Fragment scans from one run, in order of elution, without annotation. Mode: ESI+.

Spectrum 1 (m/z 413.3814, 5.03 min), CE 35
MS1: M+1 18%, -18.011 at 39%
moz=158.9789 | relInt=3; moz=173.1916 | relInt=4; moz=175.1623 | relInt=3; moz=177.0775 | relInt=3; moz=187.2206 | relInt=5; moz=195.0539 | relInt=4; moz=219.1659 | relInt=3; moz=241.2789 | relInt=4; moz=255.2853 | relInt=6; moz=273.3416 | relInt=5; moz=283.1838 | relInt=4; moz=287.3056 | relInt=3; moz=297.2582 | relInt=4; moz=311.3510 | relInt=4; moz=340.6528 | relInt=4; moz=367.4026 | relInt=3; moz=394.8275 | relInt=13; moz=395.4728 | relInt=100

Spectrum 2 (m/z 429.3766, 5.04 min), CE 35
moz=175.1031 | relInt=6; moz=187.0896 | relInt=5; moz=221.2571 | relInt=9; moz=229.2632 | relInt=5; moz=231.1167 | relInt=4; moz=235.2153 | relInt=5; moz=247.2791 | relInt=5; moz=261.2632 | relInt=5; moz=271.3052 | relInt=8; moz=275.3200 | relInt=5; moz=289.3247 | relInt=10; moz=341.1078 | relInt=40; moz=358.8332 | relInt=8; moz=383.0334 | relInt=5; moz=383.7881 | relInt=6; moz=393.3973 | relInt=33; moz=410.8456 | relInt=27; moz=411.4718 | relInt=100

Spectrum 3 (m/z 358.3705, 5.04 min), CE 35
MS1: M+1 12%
moz=106.1282 | relInt=3; moz=298.3042 | relInt=7; moz=340.4085 | relInt=100

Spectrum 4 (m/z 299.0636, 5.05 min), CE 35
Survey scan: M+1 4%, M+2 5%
moz=88.0560 | relInt=16; moz=113.0676 | relInt=5; moz=145.1101 | relInt=10; moz=160.9470 | relInt=6; moz=175.1962 | relInt=6; moz=187.1647 | relInt=6; moz=200.1988 | relInt=6; moz=211.2169 | relInt=7; moz=227.2419 | relInt=7; moz=253.1551 | relInt=27; moz=255.3034 | relInt=11; moz=257.1381 | relInt=14; moz=258.0257 | relInt=10; moz=263.0415 | relInt=6; moz=270.1566 | relInt=18; moz=271.1339 | relInt=21; moz=281.2689 | relInt=100; moz=282.7326 | relInt=26

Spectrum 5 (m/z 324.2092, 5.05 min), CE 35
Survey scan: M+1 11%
moz=212.1347 | relInt=3; moz=268.1891 | relInt=100

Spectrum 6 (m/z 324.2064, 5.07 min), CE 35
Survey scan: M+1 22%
moz=212.1125 | relInt=3; moz=268.1727 | relInt=100

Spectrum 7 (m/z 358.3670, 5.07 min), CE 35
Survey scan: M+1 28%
moz=106.1299 | relInt=4; moz=296.3517 | relInt=5; moz=298.3661 | relInt=6; moz=340.4205 | relInt=100

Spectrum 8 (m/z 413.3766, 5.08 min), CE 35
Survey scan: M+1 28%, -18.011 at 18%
moz=145.1594 | relInt=3; moz=163.0396 | relInt=3; moz=177.0223 | relInt=3; moz=187.2251 | relInt=4; moz=205.1376 | relInt=2; moz=213.1581 | relInt=4; moz=231.2270 | relInt=3; moz=241.1425 | relInt=4; moz=273.2274 | relInt=4; moz=275.3423 | relInt=6; moz=301.3691 | relInt=4; moz=311.2686 | relInt=3; moz=367.3538 | relInt=3; moz=371.6597 | relInt=4; moz=377.3459 | relInt=3; moz=385.3637 | relInt=5; moz=394.7887 | relInt=15; moz=395.4629 | relInt=100

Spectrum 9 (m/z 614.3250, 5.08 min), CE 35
moz=242.9165 | relInt=38; moz=304.3294 | relInt=27; moz=359.8416 | relInt=69; moz=361.4123 | relInt=43; moz=387.6754 | relInt=35; moz=399.4358 | relInt=52; moz=478.7477 | relInt=54; moz=509.5246 | relInt=28; moz=522.8919 | relInt=32; moz=551.2960 | relInt=55; moz=568.3158 | relInt=100; moz=569.3553 | relInt=29; moz=577.5624 | relInt=33; moz=585.8906 | relInt=40; moz=594.2168 | relInt=33; moz=595.3986 | relInt=37; moz=596.7598 | relInt=93; moz=599.0751 | relInt=40

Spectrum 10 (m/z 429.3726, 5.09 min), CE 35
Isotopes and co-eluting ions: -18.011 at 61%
moz=134.9778 | relInt=12; moz=149.0171 | relInt=12; moz=177.1465 | relInt=23; moz=217.1556 | relInt=12; moz=221.1546 | relInt=18; moz=229.1942 | relInt=16; moz=233.2091 | relInt=15; moz=235.2008 | relInt=16; moz=247.2906 | relInt=22; moz=257.2241 | relInt=14; moz=271.1895 | relInt=27; moz=275.1931 | relInt=25; moz=299.2220 | relInt=15; moz=341.0676 | relInt=53; moz=358.8340 | relInt=13; moz=387.8930 | relInt=12; moz=393.3693 | relInt=85; moz=410.9306 | relInt=100

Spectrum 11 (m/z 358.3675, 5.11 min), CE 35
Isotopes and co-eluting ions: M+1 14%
moz=102.0763 | relInt=29; moz=106.1341 | relInt=54; moz=162.0574 | relInt=5; moz=171.0878 | relInt=4; moz=186.1931 | relInt=4; moz=196.1781 | relInt=4; moz=266.2156 | relInt=4; moz=269.9816 | relInt=6; moz=287.3482 | relInt=8; moz=295.2222 | relInt=4; moz=298.3610 | relInt=100; moz=300.2735 | relInt=5; moz=317.0938 | relInt=16; moz=326.1686 | relInt=8; moz=328.1293 | relInt=4; moz=338.2170 | relInt=9; moz=343.1986 | relInt=12; moz=347.2410 | relInt=4

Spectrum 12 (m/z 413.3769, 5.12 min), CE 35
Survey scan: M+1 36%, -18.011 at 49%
moz=159.1443 | relInt=2; moz=187.1270 | relInt=3; moz=201.1335 | relInt=2; moz=213.1964 | relInt=2; moz=233.2290 | relInt=2; moz=255.0995 | relInt=6; moz=261.2699 | relInt=2; moz=269.3253 | relInt=4; moz=271.2601 | relInt=2; moz=273.2757 | relInt=6; moz=297.3268 | relInt=4; moz=301.2221 | relInt=2; moz=355.3959 | relInt=2; moz=367.3051 | relInt=4; moz=377.2140 | relInt=3; moz=385.4094 | relInt=2; moz=395.3816 | relInt=100

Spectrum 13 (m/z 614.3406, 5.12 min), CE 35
moz=265.2253 | relInt=14; moz=271.2168 | relInt=20; moz=316.1810 | relInt=35; moz=357.7088 | relInt=15; moz=406.7880 | relInt=14; moz=411.4103 | relInt=25; moz=434.0775 | relInt=15; moz=459.4506 | relInt=22; moz=513.1705 | relInt=21; moz=521.0578 | relInt=15; moz=525.6219 | relInt=19; moz=567.6496 | relInt=51; moz=569.8763 | relInt=29; moz=583.3942 | relInt=30; moz=594.9625 | relInt=44; moz=595.9665 | relInt=100; moz=599.0314 | relInt=19; moz=605.4682 | relInt=22

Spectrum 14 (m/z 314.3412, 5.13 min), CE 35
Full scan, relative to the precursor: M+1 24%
moz=268.2368 | relInt=4; moz=272.9880 | relInt=4; moz=286.3568 | relInt=49; moz=296.3516 | relInt=100; moz=297.0928 | relInt=3

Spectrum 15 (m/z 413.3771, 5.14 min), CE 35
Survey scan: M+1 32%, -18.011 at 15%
moz=145.1605 | relInt=2; moz=159.1127 | relInt=5; moz=173.1646 | relInt=3; moz=201.1915 | relInt=2; moz=241.2272 | relInt=3; moz=255.3223 | relInt=8; moz=269.3133 | relInt=2; moz=283.2232 | relInt=3; moz=301.2299 | relInt=2; moz=311.3207 | relInt=3; moz=377.3116 | relInt=3; moz=385.4705 | relInt=3; moz=395.4613 | relInt=100

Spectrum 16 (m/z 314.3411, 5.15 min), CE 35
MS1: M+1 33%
moz=286.3506 | relInt=48; moz=296.3666 | relInt=100

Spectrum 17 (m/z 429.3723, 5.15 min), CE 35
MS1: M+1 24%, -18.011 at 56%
moz=161.1468 | relInt=11; moz=163.0760 | relInt=5; moz=174.9192 | relInt=6; moz=177.1964 | relInt=6; moz=203.0557 | relInt=7; moz=215.0556 | relInt=5; moz=221.2094 | relInt=7; moz=235.1639 | relInt=8; moz=247.0959 | relInt=12; moz=271.2232 | relInt=15; moz=275.3042 | relInt=10; moz=313.3453 | relInt=6; moz=315.2371 | relInt=7; moz=341.0527 | relInt=32; moz=383.3100 | relInt=19; moz=387.9120 | relInt=9; moz=410.8460 | relInt=33; moz=411.4892 | relInt=100

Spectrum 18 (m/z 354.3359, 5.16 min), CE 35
moz=267.0981 | relInt=3; moz=326.4056 | relInt=100; moz=335.8464 | relInt=3; moz=336.7351 | relInt=3

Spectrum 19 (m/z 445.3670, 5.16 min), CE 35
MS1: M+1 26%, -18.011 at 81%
moz=205.1904 | relInt=10; moz=221.1994 | relInt=11; moz=273.1915 | relInt=16; moz=287.3498 | relInt=13; moz=289.2160 | relInt=19; moz=304.8473 | relInt=12; moz=315.2946 | relInt=27; moz=329.3956 | relInt=16; moz=341.1555 | relInt=29; moz=371.2179 | relInt=10; moz=381.4301 | relInt=34; moz=385.4555 | relInt=13; moz=399.4682 | relInt=43; moz=403.8620 | relInt=19; moz=408.4936 | relInt=17; moz=409.4866 | relInt=100; moz=426.7758 | relInt=92; moz=429.0923 | relInt=83

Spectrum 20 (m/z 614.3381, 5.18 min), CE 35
moz=265.0853 | relInt=21; moz=310.1271 | relInt=18; moz=315.3597 | relInt=28; moz=418.3807 | relInt=23; moz=459.1320 | relInt=16; moz=509.3464 | relInt=28; moz=543.4798 | relInt=19; moz=560.4116 | relInt=26; moz=564.8018 | relInt=19; moz=568.6927 | relInt=28; moz=572.4991 | relInt=21; moz=577.8143 | relInt=16; moz=585.4476 | relInt=19; moz=586.7117 | relInt=18; moz=587.9445 | relInt=16; moz=594.1360 | relInt=26; moz=595.6419 | relInt=100; moz=597.1144 | relInt=35

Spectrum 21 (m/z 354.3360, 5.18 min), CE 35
moz=326.3936 | relInt=100; moz=336.3109 | relInt=3

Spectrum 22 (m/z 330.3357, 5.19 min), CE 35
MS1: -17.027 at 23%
moz=102.0830 | relInt=4; moz=106.0931 | relInt=6; moz=285.8685 | relInt=2; moz=289.0349 | relInt=5; moz=312.3628 | relInt=100; moz=313.3162 | relInt=4

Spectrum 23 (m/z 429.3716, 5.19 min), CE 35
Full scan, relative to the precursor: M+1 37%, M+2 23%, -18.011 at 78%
moz=165.1259 | relInt=7; moz=175.1835 | relInt=5; moz=217.0940 | relInt=5; moz=229.2580 | relInt=4; moz=235.1570 | relInt=4; moz=239.1331 | relInt=8; moz=247.3020 | relInt=6; moz=253.3089 | relInt=4; moz=257.1905 | relInt=5; moz=271.2076 | relInt=5; moz=299.2537 | relInt=5; moz=313.3096 | relInt=6; moz=341.0779 | relInt=13; moz=358.4007 | relInt=5; moz=383.4081 | relInt=5; moz=393.4726 | relInt=32; moz=410.3676 | relInt=8; moz=411.4314 | relInt=100

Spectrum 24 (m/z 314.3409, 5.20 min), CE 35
moz=268.3180 | relInt=4; moz=273.2405 | relInt=5; moz=286.3441 | relInt=63; moz=296.3632 | relInt=100

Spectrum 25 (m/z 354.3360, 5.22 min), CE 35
moz=326.4028 | relInt=100; moz=336.1834 | relInt=6

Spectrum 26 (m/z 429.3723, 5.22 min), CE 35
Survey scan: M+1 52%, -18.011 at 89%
moz=163.0786 | relInt=19; moz=175.1552 | relInt=18; moz=193.1398 | relInt=24; moz=195.1899 | relInt=18; moz=221.2068 | relInt=26; moz=229.2677 | relInt=27; moz=247.1714 | relInt=26; moz=261.3005 | relInt=22; moz=271.2773 | relInt=34; moz=289.3298 | relInt=18; moz=295.3303 | relInt=18; moz=313.3205 | relInt=33; moz=315.3792 | relInt=27; moz=341.2366 | relInt=55; moz=345.3055 | relInt=20; moz=387.8883 | relInt=23; moz=393.4126 | relInt=100; moz=410.6654 | relInt=38

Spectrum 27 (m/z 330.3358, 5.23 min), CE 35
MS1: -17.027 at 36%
moz=101.9578 | relInt=48; moz=106.1012 | relInt=73; moz=217.8609 | relInt=7; moz=252.2435 | relInt=11; moz=270.2797 | relInt=18; moz=270.9158 | relInt=7; moz=274.2127 | relInt=10; moz=283.3458 | relInt=8; moz=284.0617 | relInt=18; moz=286.3287 | relInt=40; moz=288.8999 | relInt=51; moz=289.9270 | relInt=8; moz=291.9005 | relInt=6; moz=301.0448 | relInt=9; moz=302.2308 | relInt=15; moz=303.2402 | relInt=6; moz=311.7095 | relInt=100; moz=321.3882 | relInt=8

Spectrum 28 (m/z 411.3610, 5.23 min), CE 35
moz=145.0643 | relInt=6; moz=146.9150 | relInt=9; moz=159.0053 | relInt=7; moz=173.2032 | relInt=5; moz=175.1711 | relInt=6; moz=186.9420 | relInt=8; moz=211.2505 | relInt=7; moz=217.1137 | relInt=5; moz=233.1249 | relInt=4; moz=253.1030 | relInt=5; moz=275.1722 | relInt=6; moz=351.1263 | relInt=7; moz=353.2639 | relInt=4; moz=366.9030 | relInt=6; moz=369.2628 | relInt=8; moz=370.1220 | relInt=13; moz=383.3095 | relInt=7; moz=393.3181 | relInt=100

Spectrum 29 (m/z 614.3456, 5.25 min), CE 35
moz=243.2267 | relInt=8; moz=265.1996 | relInt=17; moz=283.0395 | relInt=18; moz=296.2725 | relInt=7; moz=345.3564 | relInt=14; moz=408.0590 | relInt=7; moz=473.2658 | relInt=8; moz=501.2243 | relInt=18; moz=525.6037 | relInt=6; moz=536.5272 | relInt=10; moz=545.2558 | relInt=10; moz=557.8966 | relInt=18; moz=568.3135 | relInt=18; moz=571.8172 | relInt=7; moz=572.8760 | relInt=23; moz=573.6577 | relInt=13; moz=596.2037 | relInt=100; moz=597.1763 | relInt=34

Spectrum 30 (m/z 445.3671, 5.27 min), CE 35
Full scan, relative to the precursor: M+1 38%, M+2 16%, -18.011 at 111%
moz=165.1978 | relInt=2; moz=219.2806 | relInt=3; moz=222.9372 | relInt=4; moz=245.0785 | relInt=3; moz=247.0578 | relInt=3; moz=251.2811 | relInt=4; moz=254.9755 | relInt=4; moz=273.1159 | relInt=4; moz=285.2836 | relInt=2; moz=301.1176 | relInt=4; moz=391.3818 | relInt=6; moz=399.1823 | relInt=6; moz=409.3227 | relInt=27; moz=417.0013 | relInt=3; moz=425.9679 | relInt=4; moz=427.3275 | relInt=100; moz=428.9713 | relInt=22; moz=430.2179 | relInt=2

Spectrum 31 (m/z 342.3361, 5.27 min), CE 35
moz=300.8375 | relInt=3; moz=313.9205 | relInt=18; moz=324.3520 | relInt=100; moz=325.3631 | relInt=3

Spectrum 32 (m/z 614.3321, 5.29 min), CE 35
moz=269.0870 | relInt=45; moz=458.9987 | relInt=19; moz=500.1058 | relInt=53; moz=521.2363 | relInt=66; moz=543.5529 | relInt=19; moz=550.1016 | relInt=30; moz=568.0886 | relInt=37; moz=568.7968 | relInt=25; moz=570.9754 | relInt=30; moz=572.7402 | relInt=64; moz=573.7537 | relInt=82; moz=577.4581 | relInt=39; moz=578.4263 | relInt=19; moz=585.6574 | relInt=33; moz=593.0280 | relInt=21; moz=594.8868 | relInt=30; moz=595.8868 | relInt=54; moz=597.5856 | relInt=100

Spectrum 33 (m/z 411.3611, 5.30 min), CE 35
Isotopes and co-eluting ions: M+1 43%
moz=145.0397 | relInt=13; moz=157.1335 | relInt=18; moz=170.9985 | relInt=13; moz=175.0366 | relInt=13; moz=177.1261 | relInt=11; moz=199.0593 | relInt=11; moz=217.2756 | relInt=9; moz=229.1582 | relInt=9; moz=243.2811 | relInt=10; moz=253.2372 | relInt=21; moz=269.0737 | relInt=12; moz=310.3608 | relInt=17; moz=313.3093 | relInt=10; moz=353.2654 | relInt=9; moz=366.1514 | relInt=9; moz=369.7509 | relInt=34; moz=393.4530 | relInt=100; moz=396.0046 | relInt=14

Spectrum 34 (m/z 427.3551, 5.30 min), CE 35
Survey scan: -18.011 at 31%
moz=199.2434 | relInt=7; moz=215.2106 | relInt=5; moz=241.1097 | relInt=8; moz=255.2961 | relInt=5; moz=269.1751 | relInt=15; moz=271.3247 | relInt=6; moz=273.1429 | relInt=7; moz=287.3043 | relInt=11; moz=297.0630 | relInt=6; moz=301.3182 | relInt=5; moz=315.1667 | relInt=11; moz=329.1565 | relInt=9; moz=381.3466 | relInt=20; moz=384.6568 | relInt=6; moz=385.7659 | relInt=8; moz=406.9519 | relInt=5; moz=409.3704 | relInt=100; moz=413.0211 | relInt=9

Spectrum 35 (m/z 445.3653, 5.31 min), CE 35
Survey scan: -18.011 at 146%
moz=183.1087 | relInt=7; moz=204.9126 | relInt=5; moz=245.1223 | relInt=4; moz=251.2088 | relInt=4; moz=273.2792 | relInt=7; moz=287.1552 | relInt=4; moz=311.2974 | relInt=8; moz=341.2073 | relInt=9; moz=371.0800 | relInt=11; moz=391.4584 | relInt=5; moz=399.4185 | relInt=14; moz=403.7603 | relInt=10; moz=409.3438 | relInt=46; moz=425.1645 | relInt=4; moz=426.8294 | relInt=44; moz=427.4646 | relInt=100; moz=429.1103 | relInt=59; moz=431.1443 | relInt=5

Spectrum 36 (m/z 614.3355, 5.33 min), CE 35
moz=295.1689 | relInt=20; moz=315.3428 | relInt=100; moz=414.2597 | relInt=26; moz=458.3825 | relInt=33; moz=463.2135 | relInt=33; moz=509.4711 | relInt=36; moz=539.5257 | relInt=26; moz=543.4109 | relInt=21; moz=569.7449 | relInt=24; moz=584.0377 | relInt=20; moz=584.6459 | relInt=47; moz=590.2672 | relInt=42; moz=591.6775 | relInt=18; moz=593.7740 | relInt=19; moz=595.4388 | relInt=57; moz=596.5829 | relInt=26; moz=600.1718 | relInt=42; moz=603.6307 | relInt=20

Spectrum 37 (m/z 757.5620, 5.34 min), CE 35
moz=243.0927 | relInt=55; moz=292.7784 | relInt=37; moz=313.1317 | relInt=45; moz=337.3550 | relInt=22; moz=467.1684 | relInt=100; moz=570.6746 | relInt=93; moz=618.8464 | relInt=70; moz=631.8225 | relInt=33; moz=697.7047 | relInt=94; moz=707.3370 | relInt=65; moz=709.4543 | relInt=24; moz=711.7393 | relInt=76; moz=728.9482 | relInt=54; moz=748.7151 | relInt=47; moz=755.7669 | relInt=70

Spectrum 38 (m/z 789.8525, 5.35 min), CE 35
moz=312.8474 | relInt=36; moz=461.2874 | relInt=25; moz=481.5137 | relInt=29; moz=597.6125 | relInt=47; moz=636.3134 | relInt=38; moz=655.4845 | relInt=100; moz=671.8015 | relInt=51; moz=676.0771 | relInt=59; moz=677.9901 | relInt=30; moz=727.9857 | relInt=57; moz=744.0262 | relInt=76; moz=745.5432 | relInt=21; moz=752.2405 | relInt=90; moz=753.3522 | relInt=24; moz=766.5314 | relInt=65; moz=772.5222 | relInt=36; moz=775.8237 | relInt=69; moz=776.6302 | relInt=31

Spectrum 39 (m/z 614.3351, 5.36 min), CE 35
moz=340.7911 | relInt=20; moz=381.6963 | relInt=23; moz=481.3994 | relInt=9; moz=489.0324 | relInt=8; moz=509.1569 | relInt=11; moz=521.3284 | relInt=10; moz=523.5576 | relInt=11; moz=525.5911 | relInt=15; moz=558.2795 | relInt=9; moz=568.1284 | relInt=10; moz=569.3810 | relInt=11; moz=578.1110 | relInt=14; moz=586.9258 | relInt=20; moz=595.6371 | relInt=47; moz=596.5838 | relInt=100; moz=597.7077 | relInt=29; moz=598.9286 | relInt=11; moz=600.0035 | relInt=25

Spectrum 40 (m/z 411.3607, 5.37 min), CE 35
moz=149.1284 | relInt=6; moz=157.2032 | relInt=9; moz=161.1949 | relInt=8; moz=163.0645 | relInt=14; moz=175.0693 | relInt=6; moz=189.1270 | relInt=7; moz=191.1127 | relInt=5; moz=201.2254 | relInt=6; moz=253.3012 | relInt=9; moz=267.2969 | relInt=6; moz=287.2857 | relInt=7; moz=295.3465 | relInt=6; moz=310.0275 | relInt=13; moz=313.3008 | relInt=6; moz=327.2534 | relInt=7; moz=369.9006 | relInt=13; moz=382.9218 | relInt=6; moz=393.3945 | relInt=100

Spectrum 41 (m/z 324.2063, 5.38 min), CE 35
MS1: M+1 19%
moz=212.1113 | relInt=6; moz=213.0399 | relInt=2; moz=268.1495 | relInt=100; moz=269.1611 | relInt=94; moz=307.2485 | relInt=3

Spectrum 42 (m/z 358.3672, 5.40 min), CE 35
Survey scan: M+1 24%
moz=102.0830 | relInt=29; moz=103.0165 | relInt=10; moz=106.1015 | relInt=64; moz=131.0098 | relInt=6; moz=163.1431 | relInt=14; moz=165.1264 | relInt=7; moz=176.1067 | relInt=7; moz=233.1602 | relInt=10; moz=255.2265 | relInt=10; moz=283.3439 | relInt=6; moz=286.3370 | relInt=7; moz=296.3717 | relInt=100; moz=301.2156 | relInt=13; moz=304.1643 | relInt=7; moz=318.0683 | relInt=33; moz=322.3674 | relInt=15; moz=336.1972 | relInt=8; moz=343.2906 | relInt=10

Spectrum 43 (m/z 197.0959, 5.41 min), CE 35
moz=104.9283 | relInt=100; moz=119.0063 | relInt=35; moz=155.9908 | relInt=4; moz=169.1280 | relInt=2; moz=178.9937 | relInt=7

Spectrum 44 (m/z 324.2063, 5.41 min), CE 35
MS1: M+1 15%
moz=212.1206 | relInt=5; moz=213.1864 | relInt=4; moz=268.1759 | relInt=100; moz=269.1687 | relInt=78; moz=307.1872 | relInt=4

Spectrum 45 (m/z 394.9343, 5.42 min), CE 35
moz=133.1044 | relInt=24; moz=157.0738 | relInt=28; moz=159.1576 | relInt=35; moz=173.1073 | relInt=36; moz=189.2008 | relInt=22; moz=210.9095 | relInt=20; moz=213.2548 | relInt=41; moz=254.2430 | relInt=33; moz=255.3102 | relInt=61; moz=269.3107 | relInt=29; moz=297.2814 | relInt=36; moz=299.2661 | relInt=26; moz=351.1611 | relInt=40; moz=353.2845 | relInt=41; moz=354.0054 | relInt=76; moz=376.6747 | relInt=98; moz=377.3902 | relInt=100; moz=380.1367 | relInt=26

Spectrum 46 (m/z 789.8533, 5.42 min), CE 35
moz=299.2516 | relInt=20; moz=624.7599 | relInt=38; moz=653.8497 | relInt=30; moz=682.7136 | relInt=59; moz=712.0216 | relInt=100; moz=716.4442 | relInt=73; moz=745.3114 | relInt=100; moz=748.7684 | relInt=32; moz=767.1219 | relInt=69; moz=771.2707 | relInt=26; moz=772.0093 | relInt=68; moz=780.6174 | relInt=13; moz=781.7178 | relInt=46

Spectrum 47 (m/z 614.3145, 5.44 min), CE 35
moz=225.7791 | relInt=20; moz=253.2842 | relInt=20; moz=315.2883 | relInt=24; moz=330.2305 | relInt=19; moz=477.9322 | relInt=25; moz=534.9605 | relInt=20; moz=555.1857 | relInt=19; moz=567.7418 | relInt=21; moz=570.9464 | relInt=20; moz=571.5870 | relInt=19; moz=572.9802 | relInt=21; moz=577.8652 | relInt=62; moz=579.1295 | relInt=28; moz=586.0248 | relInt=33; moz=589.1091 | relInt=18; moz=590.3511 | relInt=35; moz=591.8555 | relInt=39; moz=596.0321 | relInt=100

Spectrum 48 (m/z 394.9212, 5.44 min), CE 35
moz=145.1779 | relInt=11; moz=159.0406 | relInt=18; moz=173.0049 | relInt=12; moz=187.1996 | relInt=29; moz=213.2098 | relInt=16; moz=255.2845 | relInt=40; moz=293.1221 | relInt=11; moz=297.2135 | relInt=27; moz=311.2426 | relInt=17; moz=339.1745 | relInt=26; moz=348.9042 | relInt=18; moz=351.0859 | relInt=29; moz=352.2528 | relInt=12; moz=353.8528 | relInt=57; moz=358.9662 | relInt=18; moz=376.2751 | relInt=23; moz=377.3260 | relInt=100; moz=379.9599 | relInt=19

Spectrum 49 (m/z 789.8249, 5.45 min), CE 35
moz=225.1287 | relInt=14; moz=327.2402 | relInt=17; moz=702.9649 | relInt=11; moz=769.5855 | relInt=10; moz=771.6523 | relInt=100; moz=774.7472 | relInt=9

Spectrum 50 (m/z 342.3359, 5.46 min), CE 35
moz=296.2052 | relInt=9; moz=297.3403 | relInt=4; moz=300.9817 | relInt=5; moz=324.3781 | relInt=100

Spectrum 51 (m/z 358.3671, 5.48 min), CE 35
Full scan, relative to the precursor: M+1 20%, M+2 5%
moz=101.9615 | relInt=14; moz=106.0974 | relInt=24; moz=188.0337 | relInt=2; moz=269.1085 | relInt=3; moz=296.3604 | relInt=27; moz=302.1420 | relInt=3; moz=316.9216 | relInt=13; moz=318.0165 | relInt=2; moz=330.2325 | relInt=4; moz=339.8879 | relInt=100; moz=341.3947 | relInt=71

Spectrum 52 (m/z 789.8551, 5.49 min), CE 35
moz=309.3106 | relInt=20; moz=496.1863 | relInt=9; moz=529.2490 | relInt=10; moz=535.5482 | relInt=9; moz=545.2114 | relInt=20; moz=566.0591 | relInt=18; moz=649.9024 | relInt=35; moz=683.9824 | relInt=15; moz=701.4734 | relInt=87; moz=730.5456 | relInt=13; moz=744.4802 | relInt=50; moz=753.9999 | relInt=35; moz=772.2547 | relInt=100; moz=774.5888 | relInt=15; moz=776.9415 | relInt=56; moz=778.4312 | relInt=44; moz=782.6647 | relInt=10

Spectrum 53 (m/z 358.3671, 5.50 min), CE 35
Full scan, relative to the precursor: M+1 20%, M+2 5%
moz=106.0355 | relInt=4; moz=296.3677 | relInt=4; moz=340.4150 | relInt=100; moz=341.4178 | relInt=32

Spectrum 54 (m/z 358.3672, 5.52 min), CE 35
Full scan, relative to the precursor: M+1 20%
moz=102.0581 | relInt=7; moz=106.0742 | relInt=24; moz=286.3458 | relInt=6; moz=296.2879 | relInt=30; moz=296.9322 | relInt=2; moz=297.7970 | relInt=2; moz=312.1968 | relInt=17; moz=314.3752 | relInt=29; moz=320.8612 | relInt=3; moz=330.1366 | relInt=4; moz=339.8932 | relInt=100; moz=343.3653 | relInt=4

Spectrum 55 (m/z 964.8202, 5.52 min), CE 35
moz=828.1667 | relInt=40; moz=842.1624 | relInt=100; moz=894.3979 | relInt=8; moz=902.5950 | relInt=72; moz=946.7740 | relInt=48

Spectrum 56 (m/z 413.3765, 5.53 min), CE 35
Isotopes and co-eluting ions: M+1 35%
moz=161.1483 | relInt=3; moz=173.1440 | relInt=3; moz=177.0915 | relInt=2; moz=201.0229 | relInt=2; moz=213.2663 | relInt=4; moz=231.2408 | relInt=2; moz=255.2471 | relInt=5; moz=273.3051 | relInt=6; moz=275.2458 | relInt=4; moz=283.2004 | relInt=6; moz=286.8965 | relInt=3; moz=297.2758 | relInt=4; moz=311.2935 | relInt=2; moz=339.2682 | relInt=2; moz=371.9140 | relInt=6; moz=377.2664 | relInt=4; moz=394.8024 | relInt=7; moz=395.4218 | relInt=100

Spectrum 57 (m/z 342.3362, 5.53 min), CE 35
moz=296.3526 | relInt=10; moz=300.9192 | relInt=6; moz=324.3942 | relInt=100; moz=325.2264 | relInt=5; moz=327.1319 | relInt=3

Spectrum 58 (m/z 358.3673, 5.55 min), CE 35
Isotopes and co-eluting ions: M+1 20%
moz=105.9835 | relInt=3; moz=340.4156 | relInt=100

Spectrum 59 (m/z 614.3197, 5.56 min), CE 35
moz=286.0501 | relInt=32; moz=288.3049 | relInt=16; moz=303.3292 | relInt=15; moz=381.3375 | relInt=12; moz=417.7933 | relInt=13; moz=523.9261 | relInt=11; moz=548.6271 | relInt=16; moz=568.0095 | relInt=21; moz=568.7620 | relInt=25; moz=570.1341 | relInt=23; moz=572.9645 | relInt=28; moz=575.8970 | relInt=29; moz=576.5544 | relInt=35; moz=595.0372 | relInt=26; moz=596.0084 | relInt=100; moz=597.2866 | relInt=76; moz=603.7184 | relInt=17; moz=605.5385 | relInt=32

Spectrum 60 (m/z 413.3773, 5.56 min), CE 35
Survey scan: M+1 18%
moz=171.1142 | relInt=3; moz=216.9843 | relInt=3; moz=241.2992 | relInt=5; moz=255.1165 | relInt=5; moz=273.2285 | relInt=3; moz=275.2679 | relInt=2; moz=283.2650 | relInt=5; moz=297.3387 | relInt=6; moz=300.9760 | relInt=6; moz=315.2659 | relInt=4; moz=325.2259 | relInt=3; moz=339.1806 | relInt=3; moz=353.7299 | relInt=4; moz=367.1510 | relInt=5; moz=371.4223 | relInt=2; moz=372.0449 | relInt=2; moz=395.3566 | relInt=100; moz=396.2044 | relInt=4

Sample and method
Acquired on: LTQ-FT (Thermo Fisher Scientific)
Run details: blank injection
Data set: LC-MS analysis of parsley
